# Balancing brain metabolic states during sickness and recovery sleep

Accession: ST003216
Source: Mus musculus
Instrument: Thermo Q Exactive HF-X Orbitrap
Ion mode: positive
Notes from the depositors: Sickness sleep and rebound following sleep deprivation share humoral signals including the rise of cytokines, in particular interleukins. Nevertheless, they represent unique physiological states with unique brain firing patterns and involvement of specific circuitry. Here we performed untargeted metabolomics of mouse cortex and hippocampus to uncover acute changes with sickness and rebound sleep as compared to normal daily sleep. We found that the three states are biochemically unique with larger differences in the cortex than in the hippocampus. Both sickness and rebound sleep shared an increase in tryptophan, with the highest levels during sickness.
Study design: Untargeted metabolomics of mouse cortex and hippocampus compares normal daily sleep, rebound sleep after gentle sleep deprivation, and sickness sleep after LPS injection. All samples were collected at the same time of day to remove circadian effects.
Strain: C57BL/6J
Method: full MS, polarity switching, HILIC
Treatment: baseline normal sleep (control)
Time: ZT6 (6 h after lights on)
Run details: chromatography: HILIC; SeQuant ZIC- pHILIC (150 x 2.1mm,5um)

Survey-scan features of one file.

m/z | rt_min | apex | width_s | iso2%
118.086 | 18.46 | 6.8e6 | 32 | -
114.091 | 18.59 | 9.6e6 | 17 | -
217.998 | 18.70 | 3.3e6 | 26 | -
114.091 | 18.76 | 9.2e6 | 11 | -
118.086 | 18.76 | 6.2e6 | 8 | -
212.095 | 18.95 | 5.8e7 | 116 | -
194.084 | 18.95 | 4.7e6 | 59 | -
118.086 | 18.97 | 6.3e6 | 23 | -
114.091 | 19.02 | 8.8e6 | 7 | -
114.091 | 19.08 | 8.8e6 | 5 | -
104.071 | 19.08 | 4.4e6 | 34 | -
114.091 | 19.16 | 8.6e6 | 9 | -
149.023 | 19.23 | 1.2e7 | 203 | -
276.196 | 19.23 | 8.2e6 | 9 | -
327.253 | 19.25 | 4.7e6 | 10 | -
488.394 | 19.25 | 4.5e6 | 10 | 5
279.159 | 19.25 | 3.6e6 | 14 | -
516.425 | 19.29 | 7.6e6 | 10 | 6
355.284 | 19.29 | 4.7e6 | 11 | 2
338.341 | 19.31 | 9.9e6 | 9 | 2
114.091 | 19.31 | 9.4e6 | 13 | -
544.457 | 19.31 | 5.1e6 | 10 | 6
128.107 | 19.48 | 5.1e6 | 14 | -
128.107 | 19.54 | 5.5e6 | 17 | -
114.091 | 19.67 | 9.0e6 | 16 | -
128.107 | 19.84 | 4.1e6 | 7 | -
135.102 | 19.90 | 3.3e6 | 47 | -
128.107 | 19.92 | 4.2e6 | 5 | -
114.091 | 19.98 | 8.8e6 | 6 | -
128.107 | 20.19 | 5.2e6 | 18 | -
124.087 | 20.21 | 4.8e6 | 28 | -
128.107 | 20.40 | 6.5e6 | 14 | -
149.023 | 20.58 | 5.8e6 | 17 | -
239.139 | 20.58 | 3.7e6 | 8 | -
114.091 | 20.61 | 7.5e6 | 5 | -
128.107 | 20.61 | 6.1e6 | 6 | -
135.102 | 20.71 | 3.2e6 | 68 | -
124.087 | 20.81 | 8.3e6 | 7 | -
114.091 | 20.82 | 8.8e6 | 14 | -
239.139 | 20.82 | 4.3e6 | 15 | -
128.107 | 20.88 | 8.6e6 | 8 | -
124.087 | 21.00 | 7.4e6 | 7 | -
128.107 | 21.04 | 8.7e6 | 7 | -
114.091 | 21.04 | 8.7e6 | 32 | -
124.087 | 21.04 | 8.2e6 | 18 | -
239.139 | 21.06 | 4.4e6 | 15 | -
128.107 | 21.30 | 9.0e6 | 18 | -
124.087 | 21.30 | 8.2e6 | 6 | -
239.139 | 21.30 | 4.9e6 | 24 | -
124.087 | 21.51 | 7.7e6 | 6 | -
128.107 | 21.53 | 9.4e6 | 7 | -
114.091 | 21.53 | 9.1e6 | 8 | -
239.139 | 21.53 | 5.1e6 | 6 | -
125.071 | 21.53 | 4.0e6 | 68 | -
124.087 | 21.61 | 9.7e6 | 26 | -
128.107 | 21.61 | 8.3e6 | 5 | -
212.095 | 21.71 | 1.1e7 | 68 | -
239.139 | 21.71 | 4.9e6 | 8 | -
125.071 | 21.78 | 3.6e6 | 8 | -
239.139 | 21.80 | 5.1e6 | 61 | -
212.095 | 21.84 | 1.2e7 | 8 | -
114.091 | 21.88 | 8.6e6 | 25 | -
124.087 | 21.88 | 8.5e6 | 10 | -
124.087 | 21.97 | 8.9e6 | 25 | -
114.091 | 22.09 | 7.9e6 | 10 | -
114.091 | 22.19 | 8.6e6 | 16 | -
128.107 | 22.26 | 8.6e6 | 45 | -
124.087 | 22.28 | 8.1e6 | 6 | -
114.091 | 22.42 | 7.8e6 | 7 | -
171.113 | 22.43 | 3.7e6 | 57 | -
114.091 | 22.55 | 8.0e6 | 11 | -
124.087 | 22.76 | 8.4e6 | 9 | -
104.070 | 23.09 | 3.3e6 | 22 | -
114.091 | 23.20 | 7.6e6 | 7 | -
104.071 | 23.22 | 3.4e6 | 10 | -
124.087 | 23.28 | 8.4e6 | 16 | -
124.087 | 23.33 | 7.3e6 | 6 | -
114.091 | 23.33 | 7.2e6 | 5 | -
114.091 | 23.41 | 8.0e6 | 11 | -
128.107 | 23.47 | 8.5e6 | 10 | -
125.071 | 23.47 | 3.9e6 | 106 | -
239.139 | 23.49 | 5.0e6 | 11 | -
104.071 | 23.49 | 3.8e6 | 15 | -
128.107 | 23.51 | 7.4e6 | 6 | -
114.091 | 23.53 | 7.3e6 | 5 | -
125.071 | 23.70 | 3.6e6 | 8 | -
239.139 | 23.79 | 4.9e6 | 11 | -
104.071 | 23.79 | 3.9e6 | 18 | -
124.087 | 23.95 | 7.6e6 | 8 | -
114.091 | 23.99 | 7.3e6 | 6 | -
194.084 | 24.08 | 3.5e6 | 39 | -
114.091 | 24.12 | 8.0e6 | 16 | -
104.071 | 24.20 | 4.4e6 | 21 | -
128.107 | 24.21 | 8.6e6 | 14 | -
239.139 | 24.21 | 4.8e6 | 44 | -
125.071 | 24.21 | 4.0e6 | 54 | -
194.084 | 24.21 | 3.5e6 | 8 | -
171.113 | 24.23 | 4.7e6 | 110 | -
114.091 | 24.25 | 7.4e6 | 8 | -
194.085 | 24.31 | 3.6e6 | 6 | -
128.107 | 24.33 | 7.6e6 | 5 | -
114.091 | 24.37 | 7.7e6 | 9 | -
124.087 | 24.41 | 9.0e6 | 10 | -
124.087 | 24.48 | 8.1e6 | 7 | -
104.071 | 24.50 | 4.4e6 | 7 | -
118.086 | 24.50 | 3.3e6 | 57 | -
128.107 | 24.71 | 8.4e6 | 18 | -
194.084 | 24.73 | 3.9e6 | 33 | -
114.091 | 24.81 | 7.8e6 | 28 | -
124.087 | 24.90 | 8.9e6 | 3 | -
104.071 | 24.90 | 4.9e6 | 29 | -
194.084 | 25.02 | 4.3e6 | 21 | -
128.107 | 25.08 | 9.7e6 | 7 | -
114.091 | 25.08 | 8.5e6 | 13 | -
239.139 | 25.08 | 5.0e6 | 19 | -
125.071 | 25.08 | 4.5e6 | 47 | -
128.107 | 25.13 | 8.8e6 | 9 | -
130.159 | 25.13 | 3.4e6 | 41 | -
114.091 | 25.17 | 7.9e6 | 5 | -
114.091 | 25.27 | 8.1e6 | 3 | -
239.139 | 25.27 | 4.7e6 | 14 | -
124.087 | 25.42 | 9.7e6 | 13 | -
104.071 | 25.42 | 5.6e6 | 22 | -
194.084 | 25.42 | 4.3e6 | 14 | -
130.159 | 25.42 | 3.7e6 | 14 | -
212.095 | 25.44 | 2.7e7 | 192 | -
114.091 | 25.48 | 7.7e6 | 5 | -
239.139 | 25.50 | 4.7e6 | 17 | -
124.087 | 25.51 | 8.9e6 | 13 | -
130.159 | 25.59 | 3.6e6 | 9 | -
114.091 | 25.90 | 8.0e6 | 6 | -
194.084 | 25.90 | 4.5e6 | 29 | -
239.139 | 25.91 | 4.8e6 | 11 | -
